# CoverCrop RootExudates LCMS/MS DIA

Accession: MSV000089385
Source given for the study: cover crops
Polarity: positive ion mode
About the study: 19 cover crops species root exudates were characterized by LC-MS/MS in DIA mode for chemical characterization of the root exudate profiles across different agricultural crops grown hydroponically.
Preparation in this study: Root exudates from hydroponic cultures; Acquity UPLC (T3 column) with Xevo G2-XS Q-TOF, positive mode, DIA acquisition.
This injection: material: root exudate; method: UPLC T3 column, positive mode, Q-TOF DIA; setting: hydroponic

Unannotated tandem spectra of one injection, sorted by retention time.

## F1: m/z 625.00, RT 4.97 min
114.092:303 211.112:845 294.186:199 302.212:709 311.183:201 340.228:936 341.233:228 353.173:179 361.220:199 365.194:277 549.363:199 553.320:999 554.322:249 567.299:420

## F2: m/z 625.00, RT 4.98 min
114.092:251 211.112:725 223.112:156 294.185:387 302.212:350 340.228:314 353.173:151 361.220:150 365.194:251 394.275:200 450.295:230 553.320:999 554.323:246 567.299:315

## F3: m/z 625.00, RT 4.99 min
114.092:165 211.112:551 223.112:119 292.170:123 294.185:483 295.187:123 353.172:134 365.194:217 394.275:196 450.295:254 549.361:116 553.320:999 554.323:246 567.299:250

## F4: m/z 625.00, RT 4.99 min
114.092:179 211.112:584 223.112:136 292.170:266 294.186:558 295.186:140 353.173:141 365.194:229 394.275:248 450.294:322 549.362:134 553.320:999 554.323:254 567.299:304

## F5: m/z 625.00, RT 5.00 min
114.092:248 211.112:888 292.170:436 294.185:559 314.211:650 315.209:215 353.173:240 365.194:305 394.275:363 450.293:567 549.362:210 553.319:999 554.323:256 567.298:465

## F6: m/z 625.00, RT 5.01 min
114.092:66 211.112:222 241.123:52 292.171:83 294.186:72 296.202:127 314.212:999 315.214:242 353.174:61 365.195:67 394.275:75 450.294:198 553.320:167 567.299:99

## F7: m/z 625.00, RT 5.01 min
114.092:57 211.112:190 238.160:64 254.191:112 268.207:104 296.202:299 297.203:75 314.212:999 315.216:198 365.194:51 394.274:51 450.294:179 553.320:131 567.299:75

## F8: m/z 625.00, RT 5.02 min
211.112:68 238.159:38 254.191:64 268.207:62 296.202:173 297.203:40 314.212:999 315.214:213 450.294:49 553.320:61

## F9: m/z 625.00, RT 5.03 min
211.112:38 254.191:42 268.207:40 296.201:112 314.212:999 315.215:200 553.320:46

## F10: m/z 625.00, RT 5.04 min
211.112:68 254.191:43 268.207:41 294.186:67 296.201:119 312.196:40 314.212:999 315.215:228 365.194:56 394.274:70 406.217:89 553.320:153 563.378:69 567.299:57

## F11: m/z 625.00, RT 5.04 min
114.092:107 149.024:122 211.112:132 294.186:237 296.202:126 312.197:101 314.212:999 315.215:217 365.194:157 394.274:175 406.217:216 553.320:279 563.378:293 567.299:151

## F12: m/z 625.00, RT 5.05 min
114.092:301 149.024:438 207.066:298 211.112:256 227.108:284 294.186:573 314.212:862 365.194:405 394.275:325 406.217:349 553.320:396 563.379:999 564.381:309 567.299:343

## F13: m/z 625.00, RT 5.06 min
114.092:292 149.024:571 207.066:357 227.107:315 229.048:233 294.187:372 314.211:270 356.223:347 365.194:447 394.274:214 421.111:208 563.378:999 564.382:294 567.298:281

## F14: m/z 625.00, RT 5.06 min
114.092:376 149.024:687 207.066:444 227.107:431 229.048:301 294.186:243 356.223:447 365.195:695 394.274:199 421.111:263 563.378:999 564.381:289 567.298:286 597.347:253

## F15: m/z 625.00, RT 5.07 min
114.092:394 149.024:634 207.066:386 209.097:213 227.107:542 229.048:287 340.228:219 356.223:423 365.194:891 421.111:245 563.378:999 564.381:304 567.299:264 597.347:277

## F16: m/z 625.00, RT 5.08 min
114.092:333 149.024:400 199.032:217 207.066:309 209.097:201 227.107:466 229.047:200 340.228:241 356.223:299 365.194:699 421.111:200 563.378:999 564.381:289 597.348:247

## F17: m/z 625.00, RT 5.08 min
114.092:221 149.024:209 199.032:179 207.066:175 227.107:355 229.048:134 340.228:189 356.223:139 365.194:329 421.111:150 563.378:999 564.381:301 597.346:158 611.325:152

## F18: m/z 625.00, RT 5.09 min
114.092:165 149.024:129 199.031:139 207.066:101 209.097:102 227.107:253 340.228:169 365.193:128 421.111:96 547.861:112 563.378:999 564.381:285 597.346:133 611.325:105

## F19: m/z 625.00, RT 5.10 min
114.092:150 149.024:105 199.031:113 207.067:90 209.096:82 227.107:223 314.212:339 340.228:185 458.119:109 547.862:104 563.378:999 564.381:298 597.347:151 611.325:109

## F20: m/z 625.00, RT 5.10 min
114.092:65 149.024:56 207.066:47 227.107:112 296.201:110 314.212:999 315.215:226 340.228:90 458.119:88 547.862:48 563.378:420 564.381:127 597.346:96 611.324:59

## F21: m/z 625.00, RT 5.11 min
149.024:61 227.107:94 238.159:68 254.191:103 268.207:110 296.201:269 297.204:61 314.212:999 315.216:177 458.119:69 563.378:333 564.381:102 597.346:140 611.325:60

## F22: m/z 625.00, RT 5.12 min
238.159:34 254.191:54 268.206:60 296.201:143 297.204:31 314.212:999 315.216:194 563.378:123 564.381:38 597.346:67

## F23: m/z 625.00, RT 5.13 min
296.201:63 314.212:999 315.215:191 563.378:108 564.382:34 597.346:81

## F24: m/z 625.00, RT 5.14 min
114.092:51 149.024:88 227.107:45 268.207:45 296.201:101 314.212:999 315.215:213 428.231:76 450.293:97 563.378:368 564.381:112 597.346:213 598.350:54 611.325:69

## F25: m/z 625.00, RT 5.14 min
114.092:135 149.024:226 207.067:121 296.201:118 312.196:166 314.212:999 315.214:216 428.231:342 428.733:140 450.294:397 563.378:917 564.381:275 597.346:394 611.325:197

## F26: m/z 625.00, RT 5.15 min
114.092:179 149.024:252 294.186:178 312.196:699 313.197:175 314.211:431 428.231:534 428.732:208 450.294:799 451.297:196 563.379:999 564.381:312 597.346:409 611.325:245

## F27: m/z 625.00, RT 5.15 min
114.092:112 149.023:108 262.159:97 294.186:144 312.196:999 313.198:233 314.209:104 428.232:269 450.294:507 451.297:112 563.377:506 564.380:151 597.346:282 611.324:139

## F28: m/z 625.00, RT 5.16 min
114.092:58 262.160:109 294.185:66 312.196:999 313.199:223 428.236:112 450.294:204 451.297:50 563.377:253 564.381:70 589.312:46 597.346:191 598.350:53 611.325:67

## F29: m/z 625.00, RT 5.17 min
114.092:38 206.097:42 262.159:107 312.196:999 312.375:40 313.199:232 394.274:41 428.241:68 450.294:70 563.377:135 564.381:40 597.346:150 598.349:44 611.325:48

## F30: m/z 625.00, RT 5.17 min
114.092:34 206.098:52 262.160:135 312.196:999 313.199:150 369.167:33 394.275:43 400.212:31 428.245:52 563.378:79 597.346:164 598.349:44 611.325:46

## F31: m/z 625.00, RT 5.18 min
206.097:42 262.160:104 312.196:999 313.199:173 369.168:38 563.377:35 597.346:113 611.325:38

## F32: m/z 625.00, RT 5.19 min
114.091:36 206.097:41 262.159:113 279.163:39 294.185:39 312.196:999 312.375:40 313.199:227 369.167:64 384.217:51 463.324:31 563.377:30 597.345:99 611.324:49

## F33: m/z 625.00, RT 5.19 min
114.091:58 206.096:39 211.109:44 262.159:111 279.163:74 294.185:71 312.196:999 313.198:219 369.166:111 384.217:102 414.300:38 563.377:44 597.345:70 611.324:62

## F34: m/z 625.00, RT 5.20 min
114.092:122 149.024:63 211.111:77 262.159:111 279.163:119 294.185:113 298.181:78 312.196:999 313.198:224 369.167:276 384.217:196 563.376:115 604.404:87 611.325:86

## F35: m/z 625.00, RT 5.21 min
114.092:306 149.024:139 279.162:193 294.185:197 298.181:253 312.196:999 313.196:261 369.167:691 370.172:152 384.217:308 563.376:421 604.403:238 604.906:146 611.325:171

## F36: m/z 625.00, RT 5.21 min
114.092:483 149.024:221 211.077:188 298.181:424 312.196:510 313.191:193 340.227:232 369.167:866 384.217:258 563.377:999 564.381:313 604.404:359 604.905:238 611.323:230

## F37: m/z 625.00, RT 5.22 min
114.092:460 149.024:172 298.181:285 312.196:195 331.209:183 340.228:190 369.167:447 450.243:230 475.234:149 563.378:999 564.381:307 604.403:350 604.906:235 611.324:179

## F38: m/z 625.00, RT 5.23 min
114.091:410 149.023:191 298.180:192 331.209:245 340.227:119 369.167:282 450.244:351 450.744:131 475.232:151 563.377:999 564.380:287 604.403:376 604.905:271 611.325:237

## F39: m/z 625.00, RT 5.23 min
114.091:390 149.024:234 263.212:157 331.209:274 369.167:205 450.244:505 450.744:187 475.231:136 563.377:999 564.380:296 576.409:153 604.403:437 604.905:318 611.323:254

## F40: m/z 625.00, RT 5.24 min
114.092:320 133.087:139 149.024:266 263.212:207 331.209:224 449.266:132 450.243:679 450.745:256 563.377:999 564.380:302 604.403:435 604.905:283 611.325:238 611.826:131

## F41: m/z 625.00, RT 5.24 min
114.092:302 133.087:161 149.024:325 263.212:251 331.210:228 449.267:140 450.244:849 450.745:349 451.246:123 563.378:999 564.380:299 604.403:381 604.904:275 611.323:198

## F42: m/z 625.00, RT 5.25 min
114.092:382 133.087:200 149.024:458 263.212:395 296.201:446 331.209:422 409.285:536 412.285:482 450.244:919 450.744:380 563.378:999 564.381:290 604.405:455 604.906:334

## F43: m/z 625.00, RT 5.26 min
149.024:249 182.144:249 263.212:258 280.206:202 296.201:999 297.204:238 331.209:326 409.285:874 410.288:266 412.284:783 413.287:218 450.244:320 563.377:342 604.404:243

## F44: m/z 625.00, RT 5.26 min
166.159:76 182.144:197 263.212:86 280.206:152 296.201:999 297.204:223 312.196:114 331.209:164 364.264:90 409.285:711 410.289:203 412.285:616 413.288:174 604.403:85

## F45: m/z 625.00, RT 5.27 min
139.089:66 166.159:67 182.144:220 280.206:150 285.185:60 296.201:999 297.204:226 312.196:106 331.209:126 364.264:92 409.285:726 410.288:199 412.285:579 413.288:164

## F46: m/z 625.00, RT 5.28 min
139.089:81 166.159:84 182.144:271 280.206:178 285.185:75 296.201:999 297.205:218 312.196:129 331.209:139 364.264:108 409.285:865 410.288:244 412.285:721 413.288:204

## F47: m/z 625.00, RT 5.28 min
166.159:128 182.144:270 189.091:105 280.206:174 285.185:109 296.201:752 297.204:158 312.196:195 331.209:162 364.264:108 409.285:846 410.288:234 412.285:999 413.288:293

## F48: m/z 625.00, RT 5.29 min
166.159:137 182.144:148 189.091:102 269.154:94 280.206:98 285.185:115 296.201:339 312.196:203 313.188:95 331.209:170 409.285:498 410.288:141 412.285:999 413.288:308

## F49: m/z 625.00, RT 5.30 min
166.159:118 182.144:83 189.091:98 269.154:85 285.185:105 296.201:158 312.196:190 313.188:90 331.209:230 340.228:126 409.285:280 410.288:86 412.285:999 413.288:295

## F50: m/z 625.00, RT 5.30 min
114.092:117 166.160:121 189.092:100 211.112:87 285.184:102 296.201:96 312.196:183 331.209:424 340.228:318 341.233:89 409.285:190 412.285:999 413.288:274 563.378:209

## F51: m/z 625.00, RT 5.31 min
114.092:274 211.113:186 312.196:191 330.171:246 331.209:922 340.227:989 341.232:283 409.284:166 412.285:999 413.288:255 418.305:220 464.310:147 563.378:719 564.380:216

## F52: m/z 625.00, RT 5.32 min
114.092:265 211.112:165 294.185:121 311.200:127 330.170:182 331.209:738 340.227:999 341.232:282 412.284:296 418.306:201 464.309:155 472.255:169 563.377:694 564.380:210

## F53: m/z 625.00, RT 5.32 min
114.092:357 211.112:196 294.186:221 311.200:221 331.209:918 340.227:999 341.233:288 354.206:151 418.307:205 451.278:196 464.309:181 472.255:327 563.377:914 564.380:280

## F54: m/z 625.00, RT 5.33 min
114.092:400 211.111:172 294.185:247 311.200:223 312.198:200 331.209:876 340.228:559 341.233:169 354.206:286 451.277:272 472.256:445 472.758:189 563.378:999 564.380:303

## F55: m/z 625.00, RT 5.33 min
114.092:445 211.112:173 294.185:267 311.201:155 312.197:238 331.209:919 340.228:272 354.207:425 451.277:315 464.311:195 472.256:699 472.758:300 563.377:999 564.381:340

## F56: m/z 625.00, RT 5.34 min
114.092:392 211.112:154 294.185:249 296.201:467 312.196:203 331.209:754 338.212:244 354.207:523 451.279:231 472.256:999 472.758:425 548.354:163 563.377:815 564.383:289

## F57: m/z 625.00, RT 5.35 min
114.092:293 211.111:121 294.185:199 296.201:999 297.203:252 331.209:440 338.212:272 354.207:553 355.210:138 472.256:685 472.758:288 548.352:133 563.377:451 564.383:194

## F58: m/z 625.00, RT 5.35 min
114.092:151 211.112:70 294.185:89 296.201:999 297.203:242 331.209:181 338.212:209 354.206:442 355.210:108 472.256:231 472.759:92 548.352:69 563.377:216 564.383:98

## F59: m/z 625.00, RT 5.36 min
114.092:129 296.201:999 297.203:230 308.165:61 331.209:119 338.211:215 339.215:53 354.206:560 355.210:132 472.256:83 548.354:56 563.377:220 564.381:86 576.410:56

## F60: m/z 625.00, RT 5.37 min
114.092:156 211.112:68 296.201:999 297.203:228 308.165:106 331.209:116 338.212:293 339.214:69 354.207:946 355.211:219 548.353:62 563.378:363 564.382:117 576.410:81

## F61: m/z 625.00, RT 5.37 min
114.092:162 149.023:64 211.111:63 296.201:538 297.202:128 308.164:89 331.208:71 338.211:193 354.207:999 355.210:228 387.200:59 563.378:329 564.381:102 576.410:98

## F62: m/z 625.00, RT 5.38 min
114.092:232 149.024:87 211.112:94 296.201:313 297.202:91 308.165:99 338.212:128 354.206:999 355.210:222 387.201:101 563.377:300 564.381:90 576.408:170 577.407:84

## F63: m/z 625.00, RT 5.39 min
84.960:259 100.112:188 112.111:238 114.092:612 211.111:166 267.077:159 296.201:216 354.207:999 355.211:218 387.201:206 451.279:183 563.378:290 576.409:271 577.407:149

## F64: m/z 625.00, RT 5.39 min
112.112:379 114.092:999 149.024:313 211.112:355 267.077:374 308.166:359 354.207:832 387.200:289 451.277:644 562.356:326 563.376:324 574.338:473 576.408:541 577.403:356

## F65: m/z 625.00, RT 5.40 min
112.112:411 114.092:967 149.023:262 211.110:345 267.078:302 308.165:449 396.289:301 451.277:999 452.281:269 494.270:300 574.337:744 575.342:264 576.408:380 577.400:300

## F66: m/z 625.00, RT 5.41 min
112.113:286 114.092:667 211.111:253 228.161:194 279.175:190 308.165:283 396.288:269 451.278:999 452.281:208 494.269:374 574.338:764 575.343:266 576.410:194 577.398:220

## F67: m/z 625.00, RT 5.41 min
112.112:292 114.092:692 211.112:268 279.176:318 308.165:270 396.289:419 451.277:999 452.281:235 494.269:595 494.771:256 574.337:907 575.340:314 577.398:207 604.898:244

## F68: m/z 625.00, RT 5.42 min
112.112:291 114.092:740 149.024:263 211.112:313 279.175:439 396.289:590 428.280:346 451.278:823 494.269:999 494.771:457 574.338:824 575.340:319 604.896:340 605.397:233

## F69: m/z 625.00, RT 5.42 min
112.112:173 114.092:461 133.087:166 149.023:188 211.112:214 279.174:253 396.289:364 428.279:276 451.277:270 494.269:999 494.771:437 574.336:310 604.895:235 605.396:180

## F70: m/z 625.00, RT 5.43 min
112.112:147 114.092:325 133.087:150 149.024:147 211.111:133 279.174:147 396.289:212 428.280:238 494.270:999 494.772:440 495.272:154 588.316:138 604.895:214 605.397:166

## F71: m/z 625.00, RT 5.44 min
112.112:148 114.092:400 133.087:161 149.024:167 211.112:169 369.167:211 396.288:188 428.279:219 494.270:999 494.772:455 495.272:150 588.317:146 604.895:294 605.397:213

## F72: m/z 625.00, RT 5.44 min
112.112:273 114.092:701 149.024:275 210.149:224 211.112:292 337.142:328 369.167:598 396.289:261 428.279:231 494.269:999 494.772:452 577.395:298 604.895:607 605.397:436

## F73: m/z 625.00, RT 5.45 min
112.112:297 114.092:987 149.024:276 210.148:310 211.112:387 292.227:334 337.141:639 369.167:999 396.289:410 412.284:251 494.269:616 577.394:457 604.895:905 605.397:611

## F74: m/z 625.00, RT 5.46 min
112.113:244 114.092:761 189.091:250 210.149:234 211.112:333 292.227:360 337.141:628 369.167:999 370.171:236 396.289:305 564.363:252 577.394:413 604.897:633 605.398:458

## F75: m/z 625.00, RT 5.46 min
114.092:596 189.091:219 210.149:224 211.112:258 292.228:300 337.142:706 369.167:999 370.171:218 375.235:194 451.277:185 564.363:327 577.393:326 604.896:500 605.397:344

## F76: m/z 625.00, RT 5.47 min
114.091:572 189.091:219 210.148:204 211.112:264 296.201:438 337.141:824 369.167:999 370.170:186 375.236:212 451.279:325 564.362:475 577.393:299 604.895:414 605.397:300

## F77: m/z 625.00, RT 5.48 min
114.091:117 210.149:48 211.110:55 281.177:47 296.201:999 297.204:224 337.141:166 369.167:162 375.235:45 451.277:109 564.362:151 577.394:64 604.894:73 605.397:55

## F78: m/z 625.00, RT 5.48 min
114.091:105 191.073:71 192.081:69 194.096:91 210.092:75 211.106:82 281.177:200 289.228:68 296.201:999 297.204:219 337.142:66 369.167:62 451.278:128 564.363:142

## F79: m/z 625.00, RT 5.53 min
114.092:67 211.108:40 281.178:41 289.228:46 296.201:999 297.204:224 516.282:136 516.784:63 564.362:37 577.393:33

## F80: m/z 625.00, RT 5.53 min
114.091:194 210.149:58 211.110:87 296.201:999 297.203:219 375.233:58 394.272:66 431.226:74 464.309:68 516.282:190 516.783:91 564.362:170 577.393:114 589.319:59

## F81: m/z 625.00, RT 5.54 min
114.092:450 149.024:140 210.149:156 211.112:141 296.202:999 297.203:225 394.273:142 431.226:220 464.309:177 516.283:170 564.363:690 565.366:217 577.393:265 589.320:151

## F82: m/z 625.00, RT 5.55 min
114.092:426 149.023:139 207.067:121 210.149:160 296.201:598 297.201:155 431.225:189 464.309:248 538.318:118 564.362:999 565.364:284 574.336:150 577.394:239 589.320:134

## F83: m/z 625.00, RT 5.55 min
114.092:416 210.149:151 285.185:242 296.201:460 353.173:149 431.227:131 464.310:274 538.317:141 542.380:129 564.362:999 565.365:305 574.338:197 577.394:213 589.320:150

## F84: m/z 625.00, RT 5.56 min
114.092:421 210.149:135 285.185:488 296.201:419 313.181:186 353.173:242 464.309:237 515.225:147 538.315:202 564.362:999 565.365:307 574.337:286 577.394:184 589.319:161

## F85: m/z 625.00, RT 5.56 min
114.092:437 285.185:899 296.201:373 313.181:283 324.233:255 353.173:326 464.309:181 478.238:193 515.226:261 538.313:296 564.362:999 565.364:282 574.338:378 589.319:227

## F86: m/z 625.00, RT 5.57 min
114.092:366 285.185:999 286.189:207 296.201:218 313.181:298 324.233:636 353.172:291 478.235:490 501.211:276 515.226:247 538.309:347 564.362:650 574.337:351 589.319:244

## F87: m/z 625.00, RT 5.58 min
114.092:246 285.185:706 313.180:221 324.233:999 325.236:223 353.173:167 418.331:216 478.236:755 479.240:208 501.211:306 538.305:341 564.362:312 574.338:238 589.319:178

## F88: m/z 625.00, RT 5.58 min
114.092:167 285.185:347 313.181:114 324.232:999 325.235:235 418.332:251 478.236:823 479.239:223 500.217:130 501.211:225 538.302:290 564.362:137 574.338:160 589.319:112

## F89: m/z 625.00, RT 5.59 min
114.092:163 279.165:163 285.185:187 294.186:120 324.233:999 325.236:230 418.331:326 478.236:816 479.240:211 500.217:115 501.212:163 538.300:393 538.797:155 574.338:122

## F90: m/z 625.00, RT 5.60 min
114.092:235 206.154:141 264.139:167 279.163:321 294.185:210 324.232:999 325.235:222 418.331:438 478.235:803 479.239:213 538.298:780 538.797:342 564.362:216 574.338:142

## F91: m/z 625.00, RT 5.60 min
114.092:333 206.154:211 211.112:182 223.111:168 264.139:277 279.163:553 294.186:317 324.233:699 418.331:366 478.236:584 538.297:999 538.797:438 539.300:164 564.362:406
